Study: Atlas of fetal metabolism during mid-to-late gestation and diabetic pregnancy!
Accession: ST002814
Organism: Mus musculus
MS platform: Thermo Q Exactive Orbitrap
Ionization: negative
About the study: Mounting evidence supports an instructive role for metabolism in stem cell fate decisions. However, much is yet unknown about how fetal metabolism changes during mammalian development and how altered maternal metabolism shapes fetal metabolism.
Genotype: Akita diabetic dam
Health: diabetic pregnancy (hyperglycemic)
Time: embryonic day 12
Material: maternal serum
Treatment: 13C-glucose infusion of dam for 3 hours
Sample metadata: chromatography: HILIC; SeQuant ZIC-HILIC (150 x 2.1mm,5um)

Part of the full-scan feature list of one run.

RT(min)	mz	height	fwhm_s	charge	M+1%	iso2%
16.18	94.969	2.3e4	42	-	-	-
16.24	182.935	1.2e5	40	-	-	-
16.24	505.832	8.4e4	13	-	-	-
16.24	366.884	6.4e4	40	-	-	-
16.24	538.819	6.0e4	17	-	-	-
16.24	399.868	5.6e4	17	-	-	-
16.24	101.979	3.4e4	24	-	-	-
16.24	640.776	3.3e4	13	-	-	-
16.29	100.992	1.2e5	30	-	-	-
16.29	719.259	8.4e4	17	-	-	-
16.29	184.932	3.8e4	30	-	-	-
16.29	182.979	3.7e4	28	-	-	-
16.29	185.028	2.0e4	55	-	-	-
16.34	665.776	5.6e5	30	1	8	-
16.34	632.789	3.2e5	33	-	-	-
16.34	771.740	3.0e5	30	-	-	-
16.34	100.973	2.6e5	17	-	-	-
16.34	122.949	2.4e5	39	-	-	-
16.34	791.736	2.2e5	27	-	-	-
16.34	683.436	1.8e5	26	-	-	-
16.34	877.704	1.8e5	20	1	27	-
16.34	844.718	1.6e5	27	-	-	-
16.34	732.088	1.6e5	23	-	-	-
16.34	860.043	1.2e5	23	-	-	-
16.34	767.410	1.1e5	20	-	-	-
16.34	613.295	9.5e4	27	-	-	-
16.34	749.757	9.2e4	23	-	-	-
16.34	983.667	8.9e4	23	-	-	-
16.34	895.364	8.6e4	16	-	-	-
16.34	686.273	7.7e4	23	2	74	-
16.34	813.731	6.5e4	16	-	-	-
16.34	873.374	6.5e4	20	-	-	-
16.34	866.713	6.4e4	20	-	-	-
16.34	944.018	5.8e4	16	-	-	-
16.34	633.291	5.5e4	16	-	-	-
16.34	580.810	5.2e4	20	-	-	-
16.34	73.976	2.1e4	13	-	-	-
16.40	685.771	3.8e5	30	1	15	-
16.40	100.957	3.6e5	13	-	-	-
16.40	82.973	2.7e5	13	-	-	-
16.40	754.079	2.0e5	20	-	-	-
16.40	134.984	1.4e5	53	-	-	-
16.40	897.700	1.2e5	27	-	-	-
16.40	950.684	8.2e4	20	-	-	-
16.40	739.424	6.1e4	13	-	-	-
16.40	855.723	5.6e4	20	-	-	-
16.40	919.694	4.2e4	13	-	-	-
16.40	93.033	3.0e4	385	-	-	-
16.45	738.753	2.8e5	27	-	-	-
16.45	908.702	1.8e5	30	-	-	-
16.45	789.400	1.8e5	16	-	-	-
16.45	802.736	1.8e5	26	-	-	-
16.45	122.975	1.7e5	23	-	-	-
16.45	188.955	1.6e5	23	-	-	-
16.45	122.959	1.5e5	39	-	-	-
16.45	860.711	5.7e4	17	-	-	-
16.45	166.970	5.3e4	13	-	-	-
16.51	930.686	5.3e5	36	-	-	-
16.51	100.996	4.9e5	20	-	-	-
16.51	122.931	4.0e5	30	-	-	-
16.51	166.980	2.5e5	39	-	-	-
16.51	654.785	2.5e5	33	-	-	-
16.51	228.956	2.2e5	29	-	-	-
16.51	140.958	2.0e5	33	-	-	-
16.51	696.773	1.3e5	26	-	-	-
16.51	188.923	1.0e5	20	-	-	-
16.51	760.749	9.4e4	27	-	-	-
16.51	643.793	8.6e4	23	-	-	-
16.51	580.309	8.1e4	27	-	-	-
16.51	560.313	7.1e4	30	2	78	-
16.51	164.954	5.1e4	20	-	-	-
16.51	306.920	4.9e4	40	-	-	-
16.51	184.951	3.7e4	86	-	-	-
16.57	100.957	5.5e5	29	-	-	-
16.57	123.003	5.3e5	16	-	-	-
16.57	579.807	4.3e5	33	-	-	-
16.57	189.009	4.0e5	16	-	-	-
16.57	101.012	3.7e5	16	-	-	-
16.57	147.961	3.3e5	36	-	-	-
16.57	229.025	3.2e5	13	-	-	-
16.57	453.848	3.0e5	23	-	-	-
16.57	590.812	2.9e5	20	-	-	-
16.57	166.978	2.5e5	20	-	-	-
16.57	389.875	2.2e5	17	-	-	-
16.57	266.928	2.1e5	33	-	-	-
16.57	206.982	1.8e5	29	-	-	-
16.57	162.982	1.8e5	29	-	-	-
16.57	167.015	1.7e5	20	-	-	-
16.57	166.948	1.6e5	20	-	-	-
16.57	462.866	1.6e5	20	-	-	-
16.57	295.040	1.5e5	23	-	-	-
16.57	184.993	1.5e5	36	-	-	-
16.57	122.957	1.5e5	33	-	-	-
16.57	601.803	1.4e5	23	-	-	-
16.57	122.985	1.3e5	39	-	-	-
16.57	162.951	1.2e5	16	-	-	-
16.57	207.030	1.2e5	26	-	-	-
16.57	188.920	1.2e5	23	-	-	-
16.57	122.955	1.2e5	23	-	-	-
16.57	141.022	1.2e5	26	-	-	-
16.57	400.949	1.1e5	16	-	-	-
16.57	372.891	1.1e5	20	-	-	-
16.57	100.978	1.1e5	27	-	-	-
16.57	163.015	1.1e5	23	-	-	-
16.57	666.277	1.1e5	30	-	-	-
16.57	185.035	1.0e5	26	-	-	-
16.57	228.907	1.0e5	23	-	-	-
16.57	334.921	9.9e4	13	-	-	-
16.57	335.061	9.7e4	10	-	-	-
16.57	205.005	9.0e4	30	-	-	-
16.57	758.749	7.2e4	30	-	-	-
16.57	144.954	7.0e4	23	-	-	-
16.62	188.929	5.5e5	29	-	-	-
16.62	228.969	5.4e5	26	-	-	-
16.62	187.954	5.1e5	29	-	-	-
16.62	368.382	4.8e5	20	2	57	-
16.62	228.895	4.8e5	23	-	-	-
16.62	122.961	4.6e5	36	-	-	-
16.62	401.368	4.4e5	20	-	-	-
16.62	228.943	3.8e5	26	-	-	-
16.62	293.919	3.3e5	29	-	-	-
16.62	200.956	3.1e5	33	-	-	-
16.62	294.920	2.7e5	23	-	-	-
16.62	359.890	2.7e5	23	-	-	-
16.62	652.786	2.6e5	20	-	-	-
16.62	204.969	2.5e5	29	-	-	-
16.62	294.959	2.4e5	29	-	-	-
16.62	122.972	2.4e5	36	-	-	-
16.62	256.926	2.2e5	23	-	-	-
16.62	294.768	2.2e5	23	-	-	-
16.62	188.949	2.1e5	26	-	-	-
16.62	166.934	2.1e5	36	-	-	-
16.62	399.882	2.1e5	20	-	-	-
16.62	140.932	2.0e5	33	-	-	-
16.62	303.908	2.0e5	20	-	-	-
16.62	294.850	1.9e5	23	-	-	-
16.62	526.825	1.9e5	33	-	-	-
16.62	383.887	1.8e5	20	-	-	-
16.62	162.903	1.8e5	29	-	-	-
16.62	334.964	1.8e5	23	-	-	-
16.62	449.859	1.7e5	23	-	-	-
16.62	184.900	1.7e5	33	-	-	-
16.62	334.916	1.6e5	17	-	-	-
16.62	270.978	1.6e5	29	-	-	-
16.62	150.961	1.6e5	33	-	-	-
16.62	228.889	1.5e5	26	-	-	-
16.62	400.653	1.4e5	20	-	-	-
16.62	122.973	1.4e5	33	-	-	-
16.62	202.951	1.3e5	26	-	-	-
16.62	131.966	1.2e5	26	-	-	-
16.62	188.952	1.2e5	23	-	-	-
16.62	183.024	1.2e5	30	-	-	-
16.62	321.913	1.1e5	20	-	-	-
16.62	168.971	1.1e5	33	-	-	-
16.62	122.946	1.0e5	30	-	-	-
16.62	296.918	9.6e4	20	-	-	-
16.62	228.885	9.1e4	20	-	-	-
16.62	416.897	9.0e4	13	-	-	-
16.62	438.863	8.3e4	26	-	-	-
16.62	99.005	7.6e4	20	-	-	-
16.62	73.726	7.5e4	20	-	-	-
16.62	537.830	6.5e4	20	-	-	-
16.62	83.724	5.9e4	20	-	-	-
16.68	100.972	5.7e5	43	-	-	-
16.68	253.926	5.2e5	29	-	-	-
16.68	101.010	4.4e5	19	-	-	-
16.68	620.781	4.1e5	13	-	-	-
16.68	182.987	3.0e5	36	-	-	-
16.68	295.404	3.0e5	23	-	-	-
16.68	673.763	2.6e5	13	-	-	-
16.68	124.000	2.6e5	39	-	-	-
16.68	250.939	2.1e5	29	-	-	-
16.68	190.953	1.9e5	29	-	-	-
16.68	640.777	1.7e5	13	-	-	-
16.68	376.905	1.7e5	20	-	-	-
16.68	726.745	1.7e5	13	-	-	-
16.68	332.900	1.4e5	26	-	-	-
16.68	163.993	1.2e5	33	-	-	-
16.68	362.890	1.2e5	20	-	-	-
16.68	143.031	1.2e5	39	-	-	-
16.68	180.959	1.1e5	20	-	-	-
16.68	144.955	8.3e4	29	-	-	-
16.68	139.992	8.2e4	16	-	-	-
16.68	144.927	8.2e4	33	-	-	-
16.68	244.963	6.7e4	408	-	-	-
16.73	100.995	5.4e5	26	-	-	-
16.73	183.982	4.5e5	26	-	-	-
16.73	461.835	3.7e5	10	-	-	-
16.73	946.660	3.6e5	16	-	-	-
16.73	100.987	3.4e5	39	-	-	-
16.73	409.355	3.3e5	13	-	-	-
16.73	356.373	3.3e5	16	-	-	-
16.73	100.980	2.9e5	23	-	-	-
16.73	668.760	2.9e5	13	-	-	-
16.73	567.799	2.7e5	13	-	-	-
16.73	587.794	2.5e5	13	-	-	-
16.73	270.941	2.4e5	29	-	-	-
16.73	166.899	2.3e5	29	-	-	-
16.73	81.989	2.3e5	26	-	-	-
16.73	376.369	2.1e5	16	-	-	-
16.73	166.948	1.7e5	13	-	-	-
16.73	188.904	1.3e5	26	-	-	-
16.73	534.813	1.2e5	13	-	-	-
16.73	502.821	1.1e5	13	-	-	-
16.73	165.013	1.0e5	26	-	-	-
16.78	359.869	5.3e5	16	-	-	-
16.78	606.786	3.1e5	16	-	-	-
16.78	962.634	2.9e5	10	-	-	-
16.78	622.760	2.8e5	16	-	-	-
16.78	469.822	2.8e5	13	-	-	-
16.78	204.946	2.4e5	29	-	-	-
16.78	478.840	2.2e5	16	-	-	-
16.78	164.977	2.1e5	36	-	-	-
16.78	399.861	2.1e5	16	-	-	-
16.78	465.833	2.0e5	16	-	-	-
16.78	244.803	2.0e5	19	-	-	-
16.78	603.769	1.4e5	13	-	-	-
16.78	310.731	1.4e5	13	-	-	-
16.78	310.858	1.3e5	13	-	-	-
16.78	286.915	1.1e5	16	-	-	-
16.78	248.995	1.1e5	16	-	-	-
16.78	272.900	1.1e5	19	-	-	-
16.78	99.041	1.1e5	39	-	-	-
16.78	278.928	7.9e4	30	-	-	-
16.84	766.680	5.2e5	13	-	-	-
16.84	391.841	4.6e5	13	-	-	-
16.84	474.804	4.5e5	16	-	-	-
16.84	872.644	4.1e5	13	-	-	-
16.84	100.988	3.0e5	26	-	-	-
16.84	477.809	3.0e5	13	-	-	-
16.84	204.879	2.9e5	26	-	-	-
16.84	181.946	2.7e5	23	-	-	-
16.84	684.734	2.6e5	13	-	-	-
16.84	204.988	2.4e5	33	-	-	-
16.84	269.900	2.1e5	19	-	-	-
16.84	518.793	2.1e5	16	-	-	-
16.84	309.892	2.0e5	19	-	-	-
16.84	415.835	1.6e5	13	-	-	-
16.84	284.897	1.5e5	16	-	-	-
16.84	350.893	1.3e5	19	-	-	-
16.84	143.990	1.1e5	26	-	-	-
16.84	100.990	1.0e5	46	-	-	-
16.84	282.902	9.8e4	13	-	-	-
16.89	440.801	4.9e5	16	-	-	-
16.89	472.831	4.7e5	19	-	-	-
16.89	379.832	4.2e5	13	-	-	-
16.89	782.654	4.0e5	13	-	-	-
16.89	638.734	3.4e5	13	-	-	-
16.89	309.871	3.3e5	16	-	-	-
16.89	375.843	3.1e5	19	-	-	-
16.89	556.750	2.8e5	16	-	-	-
16.89	490.778	2.8e5	13	-	-	-
16.89	534.768	2.7e5	16	-	-	-
16.89	485.796	2.6e5	13	-	-	-
16.89	244.947	2.1e5	23	-	-	-
16.89	412.830	1.9e5	13	-	-	-
16.89	138.945	1.8e5	16	-	-	-
16.89	244.918	1.7e5	16	-	-	-
16.89	116.944	1.7e5	16	-	-	-
16.89	163.935	1.5e5	29	-	-	-
16.89	182.938	1.3e5	23	-	-	-
16.89	199.956	1.3e5	33	-	-	-
16.89	224.921	1.2e5	19	-	-	-
16.89	182.897	1.2e5	97	-	-	-
16.89	180.951	1.2e5	23	-	-	-
16.89	189.931	8.8e4	16	-	-	-
16.95	244.930	5.0e5	26	-	-	-
16.95	269.879	5.0e5	23	-	-	-
16.95	676.689	4.2e5	13	-	-	-
16.95	366.867	3.5e5	23	-	-	-
16.95	610.718	3.1e5	13	-	-	-
16.95	204.834	3.1e5	23	-	-	-
16.95	654.708	2.7e5	13	-	-	-
16.95	798.627	2.7e5	13	-	-	-
16.95	510.787	2.3e5	16	-	-	-
16.95	572.724	2.1e5	16	-	-	-
16.95	204.904	2.0e5	13	-	-	-
16.95	390.848	1.9e5	16	-	-	-
16.95	632.725	1.9e5	13	-	-	-
16.95	391.817	1.8e5	13	-	-	-
16.95	146.985	1.6e5	26	-	-	-
16.95	100.981	1.5e5	17	-	-	-
16.95	285.874	1.4e5	16	-	-	-
16.95	72.974	1.0e5	13	-	-	-
17.00	488.806	4.9e5	16	-	-	-
17.00	586.699	4.4e5	17	-	-	-
17.00	204.882	3.0e5	23	-	-	-
17.00	158.949	2.8e5	29	-	-	-
17.00	526.761	2.7e5	17	-	-	-
17.00	116.953	2.6e5	27	-	-	-
17.00	428.804	2.4e5	20	-	-	-
17.00	550.742	2.3e5	13	-	-	-
17.00	506.752	2.1e5	13	-	-	-
17.00	138.934	2.1e5	20	-	-	-
17.00	138.982	2.0e5	33	-	-	-
17.00	670.681	1.9e5	16	-	-	-
17.00	220.923	1.8e5	26	-	-	-
17.00	626.692	1.3e5	13	-	-	-
17.00	182.921	1.3e5	16	-	-	-
17.00	182.995	1.2e5	36	-	-	-
17.00	588.762	1.0e5	17	-	-	-
17.00	264.875	7.5e4	23	-	-	-
17.06	360.835	4.4e5	23	-	-	-
17.06	444.778	3.7e5	16	-	-	-
17.06	406.822	3.2e5	20	-	-	-
17.06	284.884	3.2e5	23	-	-	-
17.06	138.922	3.1e5	29	-	-	-
17.06	520.727	3.0e5	16	-	-	-
17.06	138.957	2.7e5	26	-	-	-
17.06	566.716	2.2e5	13	-	-	-
17.06	194.906	1.9e5	23	-	-	-
17.06	224.882	1.9e5	23	-	-	-
17.06	626.717	1.7e5	17	-	-	-
17.06	686.655	1.6e5	13	-	-	-
17.06	182.902	1.5e5	30	-	-	-
17.06	240.895	1.4e5	23	-	-	-
17.06	588.698	1.4e5	17	-	-	-
17.06	325.845	1.4e5	16	-	-	-
17.06	522.726	1.2e5	13	-	-	-
17.06	604.671	1.1e5	16	-	-	-
17.06	362.833	8.4e4	13	-	-	-
17.11	482.733	5.4e5	20	-	-	-
17.11	115.974	5.3e5	33	-	-	-
17.11	285.853	5.2e5	20	-	-	-
17.11	116.971	4.9e5	23	-	-	-
17.11	580.691	4.8e5	17	-	-	-
17.11	542.736	3.8e5	20	-	-	-
17.11	203.907	3.2e5	26	-	-	-
17.11	376.808	3.2e5	17	-	-	-
17.11	602.673	3.1e5	16	-	-	-
17.11	220.851	2.9e5	20	-	-	-
17.11	604.736	2.5e5	13	-	-	-
17.11	618.647	2.4e5	17	-	-	-
17.11	220.919	2.3e5	13	-	-	-
17.11	220.875	2.2e5	20	-	-	-
17.11	642.691	2.2e5	17	-	-	-
17.11	582.689	2.1e5	17	-	-	-
17.11	664.673	2.1e5	13	-	-	-
17.11	160.941	1.9e5	17	-	-	-
17.11	384.840	1.9e5	20	-	-	-
17.11	220.798	1.9e5	27	-	-	-
17.11	220.895	1.9e5	23	-	-	-
17.11	536.702	1.9e5	17	-	-	-
17.11	680.647	1.8e5	13	-	-	-
17.11	506.778	1.8e5	13	-	-	-
17.11	116.964	1.6e5	27	-	-	-
17.11	644.690	1.6e5	13	-	-	-
17.11	236.897	1.5e5	24	-	-	-
17.11	280.849	1.5e5	23	-	-	-
17.11	702.629	1.5e5	13	-	-	-
17.11	116.967	1.4e5	24	-	-	-
17.11	159.964	1.4e5	30	-	-	-
17.11	544.734	1.3e5	17	-	-	-
17.11	341.819	1.3e5	17	-	-	-
17.11	197.920	1.1e5	20	-	-	-
17.11	182.955	1.1e5	62	-	-	-
17.11	620.645	1.1e5	13	-	-	-
17.11	160.954	1.1e5	27	-	-	-
17.11	682.645	1.0e5	20	-	-	-
17.11	482.798	1.0e5	17	-	-	-
17.11	324.838	9.0e4	13	-	-	-
17.11	287.851	8.6e4	23	-	-	-
17.11	424.794	8.4e4	17	-	-	-
17.11	115.002	8.1e4	27	-	-	-
17.11	720.601	7.8e4	20	-	-	-
17.11	301.848	7.0e4	13	-	-	-
17.11	150.945	6.7e4	24	-	-	-
17.17	558.709	4.6e5	17	1	18	34
17.17	460.752	4.4e5	20	-	-	-
17.17	416.762	4.3e5	20	-	-	-
17.17	498.707	3.9e5	20	-	-	-
17.17	596.665	3.9e5	17	-	-	-
17.17	620.710	3.2e5	17	-	-	-
17.17	98.947	3.0e5	23	-	-	-
17.17	658.665	2.9e5	17	-	-	-
17.17	141.972	2.7e5	33	-	-	-
17.17	522.752	2.7e5	20	-	-	-
17.17	97.982	2.6e5	37	-	-	-
17.17	236.820	2.1e5	24	-	-	-
17.17	198.873	2.0e5	24	-	-	-
17.17	236.847	2.0e5	20	-	-	-
17.17	198.829	1.9e5	24	-	-	-
17.17	134.969	1.9e5	34	-	-	-
17.17	236.762	1.9e5	17	-	-	-
17.17	220.971	1.8e5	24	-	-	-
17.17	72.951	1.7e5	30	-	-	-
17.17	198.937	1.6e5	13	-	-	-
17.17	236.902	1.6e5	14	-	-	-
17.17	696.621	1.6e5	14	-	-	-
17.17	198.911	1.4e5	20	-	-	-
17.17	634.620	1.4e5	20	-	-	-
17.17	660.664	1.3e5	20	-	-	-
17.17	159.005	1.3e5	27	-	-	-
17.17	720.666	1.2e5	14	-	-	-
17.17	718.603	1.2e5	13	-	-	-
17.17	202.900	1.2e5	24	-	-	-
17.17	622.708	1.2e5	17	-	-	-
17.17	119.000	1.2e5	20	-	-	-
17.17	401.782	1.2e5	17	-	-	-
17.17	378.768	1.0e5	17	-	-	-
